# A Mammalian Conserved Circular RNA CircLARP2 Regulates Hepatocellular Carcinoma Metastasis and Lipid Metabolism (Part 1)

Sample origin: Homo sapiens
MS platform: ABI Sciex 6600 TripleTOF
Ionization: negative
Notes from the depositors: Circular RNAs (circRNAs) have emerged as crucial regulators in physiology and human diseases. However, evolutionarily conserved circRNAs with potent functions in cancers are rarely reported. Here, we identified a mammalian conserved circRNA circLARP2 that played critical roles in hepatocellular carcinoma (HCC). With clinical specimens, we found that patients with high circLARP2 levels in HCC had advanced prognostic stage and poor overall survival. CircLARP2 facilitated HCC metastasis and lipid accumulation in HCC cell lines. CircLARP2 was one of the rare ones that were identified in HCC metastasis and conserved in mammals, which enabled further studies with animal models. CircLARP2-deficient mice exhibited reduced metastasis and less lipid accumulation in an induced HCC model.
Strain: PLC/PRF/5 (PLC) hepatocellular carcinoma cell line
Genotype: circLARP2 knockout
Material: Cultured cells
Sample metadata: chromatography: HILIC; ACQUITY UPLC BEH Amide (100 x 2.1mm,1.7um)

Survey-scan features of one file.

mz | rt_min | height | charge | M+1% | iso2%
196.0515 | 6.56 | 1.1e3 | - | - | -
135.0298 | 6.56 | 1.1e3 | - | - | -
347.0799 | 6.57 | 1.2e3 | - | - | -
245.1144 | 6.58 | 4.3e3 | 1 | 14 | -
210.0373 | 6.58 | 3.1e3 | - | - | -
365.1078 | 6.58 | 2.5e3 | - | - | -
505.2092 | 6.58 | 2.0e3 | - | - | -
126.0557 | 6.58 | 1.2e3 | - | - | -
100.0767 | 6.58 | 1.0e3 | - | - | -
611.0444 | 6.59 | 1.7e3 | - | - | -
624.3446 | 6.59 | 1.5e3 | 1 | 39 | -
94.9799 | 6.59 | 1.0e3 | - | - | -
280.1035 | 6.61 | 1.5e3 | - | - | -
418.1828 | 6.62 | 7.4e3 | 1 | 21 | -
321.1279 | 6.62 | 2.3e3 | - | - | -
263.0688 | 6.63 | 5.8e3 | - | - | -
211.0829 | 6.63 | 3.2e3 | - | - | -
687.1596 | 6.63 | 1.2e3 | - | - | -
267.0711 | 6.64 | 5.9e3 | 1 | 12 | -
528.0801 | 6.64 | 3.4e3 | - | - | -
395.0690 | 6.64 | 3.3e3 | - | - | -
383.1093 | 6.64 | 2.8e3 | - | - | -
324.0937 | 6.64 | 2.4e3 | - | - | -
550.0616 | 6.64 | 2.1e3 | 1 | 35 | -
357.1096 | 6.64 | 1.3e3 | - | - | -
757.0538 | 6.64 | 1.2e3 | - | - | -
394.1451 | 6.65 | 7.2e3 | - | - | -
331.0509 | 6.65 | 4.4e3 | 1 | 15 | -
148.0487 | 6.65 | 3.4e3 | - | - | -
709.3984 | 6.65 | 2.6e3 | 1 | 48 | -
375.1863 | 6.65 | 2.6e3 | - | - | -
245.0778 | 6.65 | 2.4e3 | - | - | -
353.0322 | 6.65 | 2.0e3 | - | - | -
375.0154 | 6.65 | 1.9e3 | - | - | -
404.1682 | 6.65 | 1.7e3 | - | - | -
578.0616 | 6.65 | 1.2e3 | - | - | -
380.0615 | 6.65 | 1.1e3 | - | - | -
395.1397 | 6.65 | 1.0e3 | - | - | -
394.1500 | 6.66 | 5.9e3 | - | - | -
378.1560 | 6.66 | 2.4e3 | - | - | -
